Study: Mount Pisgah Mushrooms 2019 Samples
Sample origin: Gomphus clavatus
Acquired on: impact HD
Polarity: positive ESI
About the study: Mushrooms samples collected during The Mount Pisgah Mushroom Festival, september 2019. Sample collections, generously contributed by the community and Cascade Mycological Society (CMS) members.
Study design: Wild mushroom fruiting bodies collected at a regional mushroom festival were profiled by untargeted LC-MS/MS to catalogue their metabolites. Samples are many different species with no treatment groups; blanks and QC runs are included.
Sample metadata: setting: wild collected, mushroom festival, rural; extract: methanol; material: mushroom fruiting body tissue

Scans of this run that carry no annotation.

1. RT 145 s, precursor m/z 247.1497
(69.038,8)|(74.029,26)|(86.067,100)
(87.069,7)|(91.025,7)|(110.045,9)
(120.054,15)|(142.099,9)|(146.094,74)
(187.123,11)

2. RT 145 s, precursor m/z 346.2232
(72.049,22)|(86.066,68)|(116.045,13)
(127.061,15)|(134.057,32)|(141.077,9)
(142.062,28)|(152.048,12)|(185.144,37)
(187.088,100)

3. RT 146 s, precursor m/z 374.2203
(72.049,22)|(84.014,14)|(86.066,100)
(102.027,15)|(144.042,45)|(146.094,15)
(147.052,25)|(162.053,60)|(185.034,17)
(185.145,39)

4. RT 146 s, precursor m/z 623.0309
(393.963,18)|(413.968,10)|(415.964,10)
(455.981,16)|(475.989,15)|(477.985,36)
(540.003,80)|(541.006,10)|(558.014,30)
(623.031,100)

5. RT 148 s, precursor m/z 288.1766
(72.049,72)|(86.066,36)|(128.046,48)
(129.077,57)|(132.077,100)|(143.093,31)
(156.042,41)|(157.075,17)|(174.056,24)
(189.102,45)

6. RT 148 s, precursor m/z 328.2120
(70.033,40)|(86.066,24)|(164.071,21)
(169.112,16)|(183.128,15)|(215.120,100)
(216.125,8)|(229.138,95)|(230.141,9)
(326.157,17)

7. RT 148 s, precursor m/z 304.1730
(72.050,12)|(86.066,58)|(96.016,11)
(113.043,15)|(131.056,32)|(132.056,19)
(146.036,47)|(146.094,84)|(159.069,22)
(188.050,100)

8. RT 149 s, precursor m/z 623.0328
(331.943,10)|(393.962,16)|(413.971,12)
(415.964,11)|(455.982,15)|(475.990,14)
(477.985,31)|(540.004,82)|(558.015,27)
(623.031,100)

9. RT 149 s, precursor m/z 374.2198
(70.033,11)|(72.048,18)|(84.014,12)
(86.066,100)|(102.027,10)|(144.042,44)
(147.053,10)|(162.054,75)|(185.144,63)
(259.113,21)

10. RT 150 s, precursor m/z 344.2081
(70.033,34)|(86.066,100)|(127.060,21)
(134.055,26)|(141.077,20)|(146.095,20)
(169.075,25)|(186.104,27)|(199.161,22)
(231.117,83)

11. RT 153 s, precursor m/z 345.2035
(72.049,41)|(86.066,50)|(127.061,52)
(132.077,30)|(152.048,100)|(169.075,70)
(186.103,40)|(187.087,49)|(212.073,85)
(229.101,38)

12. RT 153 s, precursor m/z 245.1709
(70.033,34)|(82.033,11)|(83.019,15)
(84.051,11)|(86.066,25)|(112.049,40)
(120.054,12)|(130.061,100)|(131.064,13)
(146.093,6)

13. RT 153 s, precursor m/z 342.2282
(70.033,8)|(84.015,6)|(86.066,100)
(116.044,39)|(127.061,6)|(152.047,17)
(169.075,8)|(186.104,8)|(187.089,10)
(199.161,45)

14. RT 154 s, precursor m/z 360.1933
(86.066,11)|(100.047,11)|(116.044,28)
(120.054,100)|(128.045,43)|(156.043,55)
(174.055,40)|(219.131,21)|(342.180,21)
(360.192,19)

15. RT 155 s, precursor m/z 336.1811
(72.048,6)|(86.066,9)|(120.055,100)
(121.058,12)|(136.037,38)|(152.034,8)
(187.088,7)|(223.092,4)|(237.105,4)
(320.161,4)

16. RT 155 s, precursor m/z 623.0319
(324.178,65)|(331.943,10)|(393.961,16)
(455.982,14)|(475.989,14)|(477.984,31)
(540.003,78)|(541.007,9)|(558.015,25)
(623.031,100)

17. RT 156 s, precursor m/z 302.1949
(72.049,54)|(127.060,6)|(130.039,4)
(132.057,9)|(132.077,100)|(143.094,73)
(159.068,25)|(170.039,5)|(171.091,12)
(203.120,20)

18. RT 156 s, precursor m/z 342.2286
(70.033,13)|(86.066,100)|(116.044,72)
(117.047,6)|(173.070,4)|(199.161,49)
(229.137,13)|(239.119,6)|(296.146,12)
(340.172,27)

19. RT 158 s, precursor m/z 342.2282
(70.034,7)|(86.066,100)|(116.044,69)
(142.098,6)|(170.070,5)|(187.124,19)
(199.161,53)|(200.165,5)|(227.159,5)
(229.139,6)

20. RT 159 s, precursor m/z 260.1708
(84.998,100)|(86.002,4)|(144.078,8)
(201.094,15)|(260.171,17)

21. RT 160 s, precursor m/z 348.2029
(74.028,11)|(86.066,40)|(102.027,13)
(112.048,15)|(120.054,75)|(130.061,100)
(146.094,53)|(157.077,18)|(175.088,30)
(187.124,37)

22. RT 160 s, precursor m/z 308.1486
(101.045,8)|(113.043,13)|(120.054,100)
(121.058,12)|(131.059,12)|(136.999,23)
(155.095,59)|(159.056,12)|(172.124,27)
(180.080,26)

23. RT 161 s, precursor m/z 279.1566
(69.038,9)|(84.014,6)|(86.066,89)
(103.027,5)|(110.044,5)|(120.054,100)
(121.057,7)|(129.077,3)|(131.024,6)
(166.064,13)

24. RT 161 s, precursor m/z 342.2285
(70.033,15)|(86.066,100)|(116.044,76)
(117.049,6)|(146.094,6)|(171.091,7)
(187.126,9)|(199.161,59)|(229.138,8)
(243.154,26)

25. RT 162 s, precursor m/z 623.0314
(393.962,17)|(413.971,14)|(415.964,13)
(455.982,16)|(475.990,19)|(477.985,33)
(540.004,88)|(541.005,10)|(558.014,26)
(623.033,100)

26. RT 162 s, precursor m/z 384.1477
(72.049,10)|(86.067,10)|(237.997,15)
(238.982,74)|(239.985,10)|(254.135,38)
(296.043,100)|(297.046,14)|(367.120,29)
(384.147,26)

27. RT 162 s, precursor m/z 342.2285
(70.033,29)|(86.066,100)|(116.044,68)
(127.024,11)|(146.094,12)|(171.093,13)
(183.092,11)|(199.162,47)|(243.154,75)
(248.113,14)

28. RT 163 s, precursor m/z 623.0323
(331.943,11)|(393.963,19)|(413.971,12)
(415.965,9)|(455.981,13)|(475.990,18)
(477.985,31)|(540.004,81)|(558.015,28)
(623.031,100)

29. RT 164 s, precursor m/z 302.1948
(86.066,98)|(129.077,17)|(132.077,29)
(143.094,100)|(171.091,7)|(189.103,17)
(195.013,9)|(213.026,10)|(231.037,8)
(249.051,7)

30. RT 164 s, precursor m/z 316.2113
(70.033,14)|(86.066,100)|(130.061,12)
(141.078,17)|(144.056,40)|(146.036,17)
(157.111,71)|(188.051,64)|(200.109,24)
(226.163,17)

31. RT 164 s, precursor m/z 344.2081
(70.033,17)|(86.066,100)|(116.044,14)
(183.129,6)|(187.124,7)|(199.162,37)
(229.137,62)|(230.142,7)|(231.152,10)
(243.153,8)

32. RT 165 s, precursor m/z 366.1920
(120.054,100)|(121.057,13)|(136.051,15)
(176.085,23)|(219.121,11)|(221.110,9)
(229.126,13)|(265.135,14)|(267.155,8)
(322.162,19)

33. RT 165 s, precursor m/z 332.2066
(69.037,4)|(86.066,100)|(87.070,4)
(173.107,12)|(199.161,35)|(200.165,3)
(217.137,11)|(226.163,5)|(272.171,6)

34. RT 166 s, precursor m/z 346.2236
(74.028,17)|(86.066,100)|(132.077,37)
(142.098,34)|(146.095,10)|(171.092,12)
(187.124,93)|(197.111,10)|(215.122,12)
(233.133,37)

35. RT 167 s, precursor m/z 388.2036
(131.060,23)|(142.063,39)|(183.096,25)
(187.055,52)|(229.106,56)|(300.102,29)
(327.113,29)|(344.092,100)|(371.104,80)
(388.203,72)

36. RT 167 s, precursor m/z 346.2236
(74.028,15)|(86.066,100)|(120.054,77)
(132.077,28)|(142.099,35)|(152.083,11)
(187.124,65)|(197.109,11)|(215.121,14)
(233.133,50)

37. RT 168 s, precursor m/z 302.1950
(72.049,10)|(86.066,100)|(88.082,8)
(129.075,10)|(132.076,19)|(143.094,56)
(146.093,12)|(159.057,8)|(189.106,7)
(242.159,8)

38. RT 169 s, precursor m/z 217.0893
(83.019,47)|(99.016,11)|(101.031,18)
(111.017,64)|(113.033,22)|(127.049,18)
(137.034,5)|(155.047,100)|(173.059,39)
(217.087,6)

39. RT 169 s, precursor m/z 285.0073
(65.005,4)|(80.018,3)|(92.020,74)
(93.024,5)|(108.017,100)|(109.020,5)
(129.991,10)|(131.988,3)|(155.988,86)
(156.992,3)

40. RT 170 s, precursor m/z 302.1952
(72.049,35)|(86.066,64)|(87.070,4)
(129.077,5)|(143.094,79)|(144.098,5)
(146.094,100)|(147.097,6)|(171.091,10)
(203.120,27)

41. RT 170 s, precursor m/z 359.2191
(72.049,27)|(86.066,31)|(127.061,46)
(141.078,88)|(146.094,35)|(166.065,40)
(169.076,62)|(186.104,100)|(201.105,37)
(226.089,28)

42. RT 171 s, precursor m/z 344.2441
(70.032,9)|(72.049,17)|(86.066,100)
(87.068,7)|(132.077,13)|(185.145,73)
(187.123,28)|(213.142,8)|(229.136,22)
(231.154,17)

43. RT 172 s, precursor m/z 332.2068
(72.049,23)|(86.067,23)|(114.065,17)
(132.077,7)|(146.094,36)|(159.090,100)
(160.094,6)|(171.128,9)|(173.107,10)
(233.133,7)

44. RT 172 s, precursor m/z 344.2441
(72.049,21)|(86.066,100)|(132.077,20)
(142.099,8)|(185.144,69)|(187.124,31)
(213.141,10)|(229.136,5)|(231.153,10)
(233.133,8)

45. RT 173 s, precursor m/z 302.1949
(72.049,44)|(86.066,47)|(129.077,100)
(130.060,4)|(130.079,6)|(146.094,36)
(157.073,4)|(184.150,9)|(212.147,3)
(242.122,6)

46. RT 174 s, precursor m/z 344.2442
(70.033,10)|(72.049,20)|(86.066,100)
(132.076,30)|(142.099,13)|(173.107,59)
(185.144,45)|(187.123,15)|(199.162,10)
(229.137,47)

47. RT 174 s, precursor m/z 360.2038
(72.049,11)|(86.067,23)|(127.061,21)
(142.062,44)|(146.094,34)|(169.076,10)
(170.061,7)|(187.088,100)|(188.090,8)
(201.104,12)

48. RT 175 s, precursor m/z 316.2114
(72.049,60)|(86.066,60)|(98.068,7)
(143.094,100)|(146.093,99)|(157.111,10)
(158.095,34)|(159.068,9)|(171.093,15)
(217.136,13)

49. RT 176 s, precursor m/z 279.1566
(72.048,13)|(103.025,6)|(120.054,100)
(121.038,6)|(121.058,9)|(127.006,6)
(136.039,4)|(180.083,14)|(186.082,5)
(187.090,10)

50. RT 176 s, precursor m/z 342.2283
(70.033,28)|(72.049,22)|(86.066,50)
(128.081,11)|(146.094,48)|(169.112,18)
(173.106,15)|(185.144,28)|(229.138,63)
(243.155,100)

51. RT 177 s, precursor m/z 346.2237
(72.049,25)|(74.029,12)|(86.066,46)
(128.082,29)|(146.094,100)|(169.111,8)
(173.107,37)|(187.124,25)|(201.105,8)
(247.150,27)

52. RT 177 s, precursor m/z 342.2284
(70.033,36)|(72.048,12)|(86.066,24)
(132.077,9)|(146.094,32)|(169.112,17)
(183.129,11)|(229.137,69)|(243.154,100)
(244.158,10)

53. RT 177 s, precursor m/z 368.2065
(120.055,100)|(159.091,10)|(173.108,14)
(180.081,93)|(207.094,23)|(267.119,13)
(324.177,21)|(350.194,11)|(366.222,12)
(368.205,87)

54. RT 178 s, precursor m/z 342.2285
(70.033,77)|(72.049,12)|(86.066,23)
(136.051,12)|(146.093,28)|(169.111,12)
(183.129,12)|(229.138,55)|(243.154,100)
(251.065,14)

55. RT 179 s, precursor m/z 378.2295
(72.049,20)|(86.066,100)|(116.044,8)
(120.054,97)|(166.064,13)|(176.085,16)
(185.145,83)|(213.140,10)|(229.138,21)
(279.155,9)

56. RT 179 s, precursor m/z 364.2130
(72.048,6)|(86.067,19)|(120.054,100)
(121.057,10)|(159.090,49)|(180.081,22)
(231.132,72)|(232.136,11)|(233.145,10)
(364.210,6)

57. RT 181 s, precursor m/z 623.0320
(393.965,18)|(413.970,9)|(415.965,10)
(455.980,14)|(475.989,18)|(477.986,31)
(540.003,81)|(541.006,9)|(558.015,24)
(623.032,100)

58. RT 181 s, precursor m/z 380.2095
(72.049,12)|(101.043,11)|(120.054,100)
(121.057,6)|(128.082,20)|(173.107,86)
(174.111,7)|(180.081,75)|(221.110,5)
(281.137,13)

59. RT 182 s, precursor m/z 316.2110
(86.067,100)|(87.070,6)|(140.046,5)
(143.095,52)|(146.094,71)|(171.092,11)
(203.120,28)|(252.181,6)|(254.159,5)
(314.184,6)

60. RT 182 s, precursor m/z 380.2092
(72.048,24)|(86.067,43)|(120.054,100)
(121.057,11)|(128.081,15)|(166.065,12)
(173.108,58)|(180.081,39)|(185.144,53)
(221.109,11)

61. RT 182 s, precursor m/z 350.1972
(72.049,17)|(120.054,100)|(121.039,8)
(121.057,13)|(143.093,34)|(158.094,10)
(159.070,8)|(180.081,40)|(180.117,17)
(198.128,6)

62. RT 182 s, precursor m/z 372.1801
(86.067,57)|(141.079,59)|(146.094,29)
(155.094,75)|(166.065,38)|(183.092,55)
(198.165,53)|(200.120,100)|(226.088,28)
(372.182,77)

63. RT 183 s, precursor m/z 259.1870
(86.066,100)|(93.041,6)|(105.041,5)
(133.077,8)|(136.036,11)|(146.094,24)
(149.073,6)|(159.096,5)|(177.070,9)
(195.083,5)

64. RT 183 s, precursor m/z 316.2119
(86.066,78)|(143.094,68)|(144.099,5)
(146.094,100)|(147.096,4)|(160.053,8)
(171.092,18)|(202.068,12)|(203.120,44)
(250.129,5)

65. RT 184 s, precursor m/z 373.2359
(86.066,81)|(141.078,57)|(146.095,33)
(155.095,78)|(166.064,27)|(183.092,48)
(200.120,100)|(201.106,34)|(219.120,28)
(226.089,35)

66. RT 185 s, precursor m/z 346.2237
(86.067,72)|(120.054,13)|(128.081,11)
(146.094,32)|(173.108,100)|(174.112,7)
(180.080,11)|(185.144,6)|(233.133,8)
(245.054,6)

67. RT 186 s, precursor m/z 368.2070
(86.067,24)|(110.045,15)|(209.030,15)
(211.076,22)|(227.043,17)|(245.052,25)
(338.192,14)|(366.179,16)|(366.227,100)
(368.206,63)

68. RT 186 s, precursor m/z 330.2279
(86.067,100)|(87.070,5)|(146.094,46)
(147.097,4)|(157.111,61)|(185.108,6)
(186.094,4)|(217.136,4)

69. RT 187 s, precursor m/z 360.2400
(86.066,69)|(142.099,26)|(146.094,100)
(169.112,12)|(187.124,84)|(188.127,8)
(197.110,8)|(215.121,10)|(229.137,8)
(247.150,38)

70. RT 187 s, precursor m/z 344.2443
(72.049,70)|(73.053,4)|(86.067,36)
(146.094,77)|(171.128,100)|(172.131,6)
(173.108,28)|(185.145,4)|(199.125,11)
(245.169,14)

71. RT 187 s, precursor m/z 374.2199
(70.033,23)|(86.066,55)|(120.055,41)
(146.094,29)|(156.079,34)|(183.092,22)
(201.104,100)|(229.138,83)|(231.122,29)
(372.179,38)

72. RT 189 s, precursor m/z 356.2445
(70.033,21)|(86.067,12)|(146.094,19)
(183.129,13)|(187.124,6)|(211.125,5)
(243.154,100)|(244.157,10)

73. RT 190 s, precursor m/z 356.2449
(70.033,30)|(86.067,19)|(142.098,6)
(146.094,22)|(169.112,3)|(183.129,11)
(187.124,8)|(211.125,6)|(243.154,100)
(244.157,11)

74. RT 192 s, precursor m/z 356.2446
(70.033,50)|(86.067,100)|(132.077,11)
(146.094,22)|(183.129,71)|(199.162,26)
(219.117,13)|(243.155,97)|(259.187,11)
(354.218,22)

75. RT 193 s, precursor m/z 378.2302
(72.049,9)|(120.054,100)|(121.058,9)
(146.094,20)|(162.068,13)|(171.128,37)
(173.107,17)|(180.081,28)|(205.110,19)
(207.094,34)

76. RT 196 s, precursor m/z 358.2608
(72.049,20)|(86.066,100)|(87.070,4)
(146.094,48)|(183.092,4)|(185.144,78)
(186.147,7)|(213.141,9)|(245.169,8)
(259.185,3)

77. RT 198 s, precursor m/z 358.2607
(72.049,21)|(86.066,100)|(146.094,68)
(147.098,5)|(185.145,79)|(186.149,4)
(213.143,9)|(239.041,5)|(245.169,11)
(259.186,6)

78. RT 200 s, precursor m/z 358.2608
(72.049,21)|(86.067,96)|(119.060,6)
(146.094,54)|(185.145,100)|(213.141,7)
(245.172,7)|(267.079,10)|(285.090,9)
(313.097,13)

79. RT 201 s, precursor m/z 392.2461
(72.048,19)|(86.066,78)|(87.070,9)
(120.055,100)|(121.057,10)|(180.081,83)
(185.145,76)|(186.146,10)|(213.141,11)
(246.154,9)

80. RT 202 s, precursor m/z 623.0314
(393.962,14)|(413.968,11)|(415.967,12)
(455.982,15)|(475.988,16)|(477.985,31)
(540.003,86)|(541.006,10)|(558.016,26)
(623.031,100)

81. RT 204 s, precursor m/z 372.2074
(142.062,18)|(175.055,3)|(185.112,7)
(189.071,6)|(189.107,11)|(203.124,7)
(213.109,4)|(231.121,100)|(232.125,14)
(372.208,42)

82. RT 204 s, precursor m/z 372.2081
(86.066,19)|(142.062,17)|(146.094,9)
(185.113,7)|(189.108,11)|(199.161,14)
(203.124,10)|(231.121,100)|(232.125,15)
(372.209,40)

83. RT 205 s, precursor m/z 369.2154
(86.067,57)|(142.062,14)|(146.094,16)
(185.111,9)|(189.107,14)|(199.161,37)
(231.121,100)|(351.205,14)|(367.200,23)
(369.216,78)

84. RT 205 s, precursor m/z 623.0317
(393.962,17)|(394.259,11)|(413.971,10)
(415.964,12)|(455.982,15)|(475.989,16)
(477.985,30)|(540.003,79)|(558.015,26)
(623.032,100)

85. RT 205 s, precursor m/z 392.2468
(86.066,24)|(120.055,100)|(146.093,22)
(207.080,45)|(209.095,27)|(210.130,17)
(219.131,22)|(228.143,24)|(246.153,19)
(372.266,19)

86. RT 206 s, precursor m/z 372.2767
(86.066,100)|(107.056,8)|(146.095,19)
(199.161,52)|(223.049,8)|(229.060,10)
(231.120,49)|(269.121,9)|(352.212,19)
(370.223,27)

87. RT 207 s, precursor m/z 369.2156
(86.066,21)|(131.059,4)|(146.094,12)
(199.161,11)|(231.122,10)|(259.187,5)
(351.202,22)|(352.199,4)|(367.199,41)
(369.215,100)

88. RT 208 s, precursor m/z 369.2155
(86.066,87)|(146.093,26)|(147.095,6)
(197.109,13)|(199.161,30)|(229.057,7)
(231.124,7)|(351.205,9)|(367.200,72)
(369.215,100)

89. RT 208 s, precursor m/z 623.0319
(331.944,9)|(393.963,19)|(413.970,11)
(415.966,11)|(455.980,15)|(475.988,17)
(477.985,31)|(540.004,88)|(558.015,29)
(623.032,100)

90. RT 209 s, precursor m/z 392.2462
(86.065,56)|(105.042,37)|(120.053,100)
(159.096,31)|(166.064,31)|(219.130,47)
(241.057,29)|(257.101,29)|(342.161,34)
(378.171,36)

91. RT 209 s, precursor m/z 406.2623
(86.066,100)|(87.071,6)|(120.054,55)
(180.081,56)|(181.082,6)|(199.161,59)
(227.159,11)|(277.202,6)|(293.174,11)
(387.181,7)

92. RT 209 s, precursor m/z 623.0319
(331.943,8)|(393.963,13)|(413.970,10)
(415.965,10)|(455.984,14)|(475.988,18)
(477.985,29)|(540.004,84)|(558.014,29)
(623.031,100)

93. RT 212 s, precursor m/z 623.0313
(331.942,10)|(393.963,19)|(413.970,11)
(415.966,10)|(455.983,11)|(475.989,16)
(477.985,31)|(540.003,83)|(558.015,27)
(623.031,100)

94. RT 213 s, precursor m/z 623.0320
(331.945,11)|(393.963,20)|(413.970,12)
(415.966,12)|(455.982,20)|(475.989,17)
(477.984,34)|(540.004,86)|(558.016,28)
(623.031,100)

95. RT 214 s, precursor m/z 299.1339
(165.035,7)|(185.065,8)|(191.084,6)
(195.080,100)|(196.084,13)|(203.077,9)
(211.046,15)|(221.087,8)|(229.055,18)
(247.075,17)

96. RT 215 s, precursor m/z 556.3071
(195.079,5)|(224.037,8)|(226.053,3)
(242.047,8)|(244.063,6)|(353.220,3)
(402.231,4)|(403.234,10)|(554.289,4)
(556.307,100)

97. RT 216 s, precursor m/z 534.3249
(84.015,6)|(126.029,60)|(138.030,100)
(139.035,7)|(144.042,28)|(168.044,44)
(186.056,40)|(204.068,79)|(205.071,8)
(531.289,7)

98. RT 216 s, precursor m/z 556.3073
(224.036,10)|(226.051,3)|(242.048,11)
(244.063,7)|(353.220,2)|(402.229,3)
(403.234,12)|(404.235,3)|(554.288,3)
(556.306,100)

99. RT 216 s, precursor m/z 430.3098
(86.067,15)|(100.047,86)|(101.031,60)
(118.059,100)|(119.061,19)|(230.158,13)
(256.176,20)|(277.201,20)|(428.249,42)
(430.311,12)

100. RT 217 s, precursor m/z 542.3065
(155.083,20)|(184.052,9)|(229.126,100)
(230.128,12)|(277.202,11)|(281.122,11)
(351.243,31)|(352.142,13)|(374.165,9)
(392.173,22)
